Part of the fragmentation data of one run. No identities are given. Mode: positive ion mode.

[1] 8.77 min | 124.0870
#MZ,Intensity
97.078,8
124.086,100

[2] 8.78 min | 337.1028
#MZ,Intensity
142.118,18
169.127,15
263.196,9
279.158,5
293.967,8
319.282,12
320.807,11
335.197,8
337.103,100

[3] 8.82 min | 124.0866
#MZ,Intensity
83.059,14
124.088,100

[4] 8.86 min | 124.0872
#MZ,Intensity
123.091,24
123.966,12
124.036,10
124.087,100

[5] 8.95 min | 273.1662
#MZ,Intensity
200.981,13
267.927,16
273.168,100

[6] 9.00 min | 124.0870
#MZ,Intensity
123.094,13
124.044,5
124.060,8
124.087,100

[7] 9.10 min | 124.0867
#MZ,Intensity
123.050,8
123.089,11
124.086,100
124.111,4

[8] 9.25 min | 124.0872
#MZ,Intensity
117.719,8
124.088,100

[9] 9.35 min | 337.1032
#MZ,Intensity
101.058,7
113.064,8
124.037,10
151.092,6
167.910,9
179.094,7
187.121,9
313.265,2
321.096,9
321.314,7
335.187,13
335.339,6
337.106,100

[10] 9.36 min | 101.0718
#MZ,Intensity
101.071,100

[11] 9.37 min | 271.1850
#MZ,Intensity
89.059,9
95.085,10
109.081,9
133.993,8
138.102,7
139.150,9
165.163,9
198.182,7
199.122,7
200.101,9
204.985,12
207.140,7
217.076,7
231.137,7
254.097,10
254.224,9
255.161,11
255.197,8
256.270,9
269.106,9
269.175,15
271.187,100

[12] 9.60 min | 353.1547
#MZ,Intensity
173.155,18
216.887,18
257.140,15
267.119,22
280.180,10
284.819,19
294.752,5
296.118,30
311.037,9
335.232,26
350.710,5
351.206,11
351.215,10
353.159,100

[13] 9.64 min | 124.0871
#MZ,Intensity
123.093,19
123.991,6
124.019,6
124.025,5
124.035,7
124.087,100

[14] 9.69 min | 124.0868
#MZ,Intensity
123.052,9
123.093,13
123.964,7
124.035,2
124.055,5
124.087,100
124.121,5
124.150,6

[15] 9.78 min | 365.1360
#MZ,Intensity
80.948,21
138.908,11
140.070,19
162.017,20
196.866,21
206.896,9
226.953,13
243.105,36
284.259,21
289.145,22
298.853,15
298.983,13
306.192,19
307.211,21
318.141,16
351.233,15
363.183,18
363.214,13
365.139,100

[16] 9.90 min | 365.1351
#MZ,Intensity
82.941,13
90.970,20
158.961,13
196.860,12
198.860,23
205.997,20
206.896,11
226.947,37
250.988,17
298.855,14
301.979,7
307.192,15
317.855,8
318.758,16
320.228,14
363.216,14
363.281,10
365.134,100

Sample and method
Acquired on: maXis
Method: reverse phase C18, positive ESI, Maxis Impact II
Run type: blank
Data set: Lululemon clothes study
Keywords: clothes, beauty
